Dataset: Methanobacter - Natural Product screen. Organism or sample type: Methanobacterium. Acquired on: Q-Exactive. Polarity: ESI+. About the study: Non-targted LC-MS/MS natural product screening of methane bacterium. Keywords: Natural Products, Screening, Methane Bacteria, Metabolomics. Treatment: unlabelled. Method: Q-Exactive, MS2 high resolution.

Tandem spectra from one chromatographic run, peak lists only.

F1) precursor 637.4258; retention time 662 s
Ion m/z | 177.0887 | 207.0994 | 253.1414 | 283.1514
height | 70 | 100 | 8 | 32

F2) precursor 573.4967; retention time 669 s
Ion m/z | 68.9240 | 76.9072 | 91.9270 | 102.0185 | 103.9235 | 142.9388 | 145.1045 | 164.9208 | 219.1877 | 256.9633 | 274.2509 | 364.6744 | 388.0026 | 485.2715 | 487.1442 | 536.5844 | 551.7337 | 573.4974
height | 4 | 4 | 3 | 3 | 5 | 4 | 4 | 20 | 4 | 4 | 3 | 4 | 4 | 5 | 4 | 4 | 4 | 100

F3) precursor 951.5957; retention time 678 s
Ion m/z | 177.0885 | 207.0991 | 253.1408 | 283.1510
height | 46 | 100 | 16 | 59

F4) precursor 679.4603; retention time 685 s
Ion m/z | 91.9277 | 193.1201 | 280.0262 | 293.8095 | 306.8190 | 389.0679 | 402.9256 | 421.3610 | 478.3732 | 479.4051 | 501.7472 | 547.1528 | 565.3084 | 571.6005 | 575.4622 | 655.0754 | 676.1516 | 679.4616
height | 22 | 9 | 9 | 9 | 9 | 9 | 11 | 10 | 9 | 9 | 9 | 9 | 9 | 9 | 9 | 9 | 9 | 100

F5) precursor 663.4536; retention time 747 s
Ion m/z | 57.0703 | 327.0783 | 383.1413 | 439.2039 | 495.2666 | 551.3292
height | 8 | 5 | 19 | 49 | 100 | 18

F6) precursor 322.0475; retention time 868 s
Ion m/z | 278.0213 | 308.0316 | 322.0476
height | 24 | 100 | 84

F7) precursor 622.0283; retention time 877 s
Ion m/z | 125.9913 | 188.1157 | 222.8037 | 249.1126 | 269.9367 | 316.0886 | 393.9702 | 395.9208 | 399.8114 | 451.7338 | 455.9872 | 477.9891 | 486.5748 | 540.0051 | 562.2138 | 577.6000 | 590.1769 | 622.0289
height | 11 | 5 | 7 | 6 | 5 | 6 | 10 | 5 | 5 | 5 | 7 | 23 | 6 | 24 | 5 | 5 | 6 | 100

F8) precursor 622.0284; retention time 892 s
Ion m/z | 289.9426 | 293.8246 | 331.9528 | 334.9332 | 411.4200 | 423.3050 | 429.2757 | 430.8840 | 457.5318 | 463.7242 | 474.9798 | 477.9895 | 540.0053 | 557.7030 | 558.0159 | 588.3893 | 619.7585 | 622.0287
height | 10 | 7 | 8 | 7 | 8 | 7 | 8 | 7 | 7 | 8 | 7 | 7 | 39 | 7 | 10 | 7 | 8 | 100
